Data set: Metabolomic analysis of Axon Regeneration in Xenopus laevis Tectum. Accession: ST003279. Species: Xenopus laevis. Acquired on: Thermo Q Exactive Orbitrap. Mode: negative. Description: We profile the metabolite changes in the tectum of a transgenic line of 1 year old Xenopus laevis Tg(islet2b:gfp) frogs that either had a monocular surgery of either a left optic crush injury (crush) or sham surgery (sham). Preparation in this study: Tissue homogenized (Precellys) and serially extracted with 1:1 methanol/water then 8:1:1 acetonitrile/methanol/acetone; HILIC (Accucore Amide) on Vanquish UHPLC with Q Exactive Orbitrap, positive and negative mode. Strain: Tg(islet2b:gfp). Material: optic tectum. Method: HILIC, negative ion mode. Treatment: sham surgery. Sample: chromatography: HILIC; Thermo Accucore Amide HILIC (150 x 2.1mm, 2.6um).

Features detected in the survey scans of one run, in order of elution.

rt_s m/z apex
454 172.0873 2.7e4
454 180.9723 2.6e4
454 82.9706 1.4e4
454 128.9585 9.4e3
454 190.9278 9.1e3
454 132.8667 8.2e3
454 104.9527 7.7e3
455 102.9557 2.6e4
455 164.8354 2.1e4
455 208.0643 1.7e4
455 248.9606 1.3e4
455 105.0182 1.2e4
455 82.9529 9.6e3
455 170.9435 8.6e3
455 92.9268 7.8e3
455 89.0232 4.9e3
455 136.8622 2.9e3
455 107.9927 1.7e3
455 789.5880 1.4e3
456 132.8668 1.4e4
456 316.9481 5.8e3
456 196.9465 4.3e3
456 789.5425 1.5e3
456 87.7293 1.5e3
458 87.7291 1.5e3
460 80.9736 3.4e4
460 172.0873 3.4e4
460 248.9606 1.6e4
460 128.9586 1.2e4
460 82.9706 1.0e4
460 238.9316 7.2e3
460 134.8650 4.9e3
460 196.9466 3.1e3
460 209.0676 2.4e3
460 208.9342 2.3e3
460 286.0811 1.8e3
461 134.8639 6.1e3
461 158.8459 5.5e3
461 158.9902 2.4e3
464 190.9279 1.3e4
464 132.8668 1.1e4
464 248.8871 3.4e3
465 160.8412 3.7e4
465 80.9736 3.2e4
468 137.0082 5.9e3
470 208.0643 3.3e4
470 248.9605 3.1e4
470 132.8669 2.9e4
470 170.8701 2.1e4
470 170.9435 2.1e4
470 128.9586 2.0e4
470 238.9316 1.4e4
470 210.0614 1.1e4
470 172.8672 1.0e4
470 174.9554 1.0e4
470 316.9481 1.0e4
470 180.8990 9.1e3
470 158.8459 8.9e3
470 136.8621 7.5e3
470 172.9406 7.4e3
470 228.9028 7.2e3
470 160.8428 7.1e3
470 189.9310 7.0e3
470 258.9161 6.9e3
470 218.0933 6.8e3
470 160.9147 5.9e3
470 129.9748 5.9e3
470 196.9465 5.7e3
470 166.8324 5.7e3
470 264.9346 5.6e3
470 113.9879 5.6e3
470 127.0002 5.1e3
470 235.0836 5.0e3
470 306.9194 5.0e3
470 384.9359 4.7e3
470 230.8998 4.7e3
470 162.9117 4.3e3
470 119.9459 4.2e3
470 161.8416 4.0e3
470 118.9297 3.8e3
470 169.8732 3.7e3
470 242.9435 3.7e3
470 326.9037 3.6e3
470 332.9223 3.6e3
470 296.8905 3.5e3
470 163.8387 3.5e3
470 240.9287 3.5e3
470 126.8800 3.4e3
470 257.9191 3.4e3
470 146.9377 3.2e3
470 256.0497 3.2e3
470 196.0726 3.1e3
470 215.0325 3.0e3
470 204.9436 2.9e3
470 150.9406 2.7e3
470 150.8858 2.7e3
470 316.8748 2.6e3
470 182.8961 2.4e3
470 247.8903 2.3e3
470 179.9021 2.3e3
470 235.9261 2.3e3
470 262.9764 2.2e3
470 286.0811 2.1e3
470 220.8708 2.1e3
470 194.9882 2.0e3
470 452.9233 1.9e3
470 400.9097 1.9e3
470 254.9058 1.9e3
470 330.9639 1.8e3
470 114.9888 1.7e3
470 130.9566 1.7e3
472 789.5716 1.5e3
473 160.8412 4.5e4
480 132.8668 4.1e3
480 87.7276 1.5e3
481 82.9707 9.9e3
481 104.9526 4.0e3
482 134.8638 5.7e3
482 235.0836 2.6e3
482 374.9069 1.4e3
484 180.9724 4.0e4
484 102.9556 2.3e4
484 105.0182 1.3e4
484 128.9585 1.2e4
484 82.9529 9.6e3
484 96.9589 9.4e3
484 180.8990 7.7e3
484 238.9316 7.1e3
484 137.0082 6.2e3
484 92.9268 5.4e3
484 218.0933 5.1e3
484 160.9146 4.3e3
484 94.9239 3.7e3
484 196.9465 3.7e3
484 172.9406 3.6e3
484 84.9499 3.6e3
484 89.0232 3.2e3
484 158.9903 3.1e3
484 232.9349 2.8e3
484 179.9021 2.8e3
484 332.9222 2.5e3
484 107.9927 2.4e3
484 207.8364 1.9e3
484 205.8393 1.8e3
484 286.0812 1.8e3
484 87.7272 1.6e3
484 421.2272 1.6e3
484 452.9233 1.4e3
484 249.9419 1.4e3
484 91.8757 1.3e3
484 212.9789 1.3e3
485 172.0873 3.7e4
485 208.0643 2.2e4
485 170.8701 1.9e4
485 248.9605 1.9e4
485 190.9279 1.8e4
485 132.8668 1.6e4
485 134.8640 9.4e3
485 170.9435 9.1e3
485 316.9481 6.8e3
485 134.8651 5.9e3
485 154.9179 4.6e3
485 136.8621 4.4e3
485 384.9357 3.1e3
485 187.8604 2.8e3
485 169.8732 2.0e3
485 118.9297 1.8e3
485 196.0723 1.6e3
485 194.9882 1.6e3
485 130.9566 1.3e3
486 152.8828 1.6e3
486 87.7266 1.3e3
488 80.9736 6.4e3
488 87.7262 1.2e3
491 87.7218 1.4e3
493 172.0873 4.5e4
493 180.9724 3.2e4
493 208.0643 2.4e4
493 170.8701 2.0e4
493 134.8639 1.3e4
493 248.9605 1.2e4
493 170.9435 1.2e4
493 128.9585 9.5e3
493 164.9467 6.6e3
493 238.9316 5.4e3
493 316.9482 5.1e3
493 171.8703 2.1e3
493 119.9459 1.8e3
494 102.9556 2.3e4
494 104.9527 8.7e3
494 96.9589 7.7e3
494 452.9234 2.0e3
498 208.0643 2.9e4
498 248.9605 1.9e4
498 105.0181 1.8e4
498 132.8668 1.8e4
498 128.9585 1.5e4
498 92.0058 1.3e4
498 316.9481 8.7e3
498 137.0081 4.1e3
